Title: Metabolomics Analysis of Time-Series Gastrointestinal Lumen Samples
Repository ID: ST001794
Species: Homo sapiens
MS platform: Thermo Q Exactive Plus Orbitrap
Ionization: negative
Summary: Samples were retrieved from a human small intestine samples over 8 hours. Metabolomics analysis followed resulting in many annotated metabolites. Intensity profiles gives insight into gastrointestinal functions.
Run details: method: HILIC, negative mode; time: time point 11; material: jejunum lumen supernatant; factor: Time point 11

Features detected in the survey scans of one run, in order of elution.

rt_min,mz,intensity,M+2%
8.58,116.0701,1.9e5,-
8.58,260.1243,1.2e5,-
8.60,132.8663,1.7e5,-
8.60,339.0921,1.6e5,-
8.60,531.2029,9.5e4,-
8.60,308.1242,8.9e4,-
8.61,385.0976,2.2e5,-
8.61,305.0868,1.5e5,-
8.61,241.0919,8.5e4,-
8.61,145.0603,1.3e5,-
8.61,430.1927,8.4e4,-
8.62,149.0440,3.5e5,-
8.62,377.1062,8.7e4,-
8.62,133.0491,3.4e5,-
8.63,112.9840,4.6e5,-
8.63,339.1662,1.7e5,-
8.64,317.1455,1.1e5,-
8.64,643.3407,2.0e5,6
8.64,310.1014,1.2e5,-
8.66,113.0228,1.8e5,-
8.66,375.1874,1.2e5,-
8.66,263.0697,1.0e5,-
8.66,71.0122,8.6e4,-
8.66,676.2934,1.5e5,-
8.67,89.0228,4.6e5,-
8.67,306.0820,3.3e5,-
8.67,506.1534,2.4e5,-
8.67,373.1716,1.7e5,-
8.67,288.1192,1.6e5,-
8.69,229.0819,4.1e5,-
8.69,265.0933,2.8e5,-
8.69,587.1582,1.5e5,-
8.70,146.0575,4.2e5,-
8.70,332.1453,2.1e5,-
8.70,359.1562,1.8e5,-
8.70,346.1609,1.6e5,-
8.70,75.0072,1.4e5,-
8.70,572.2295,9.1e4,-
8.71,313.1121,5.6e5,-
8.71,100.9320,3.1e5,-
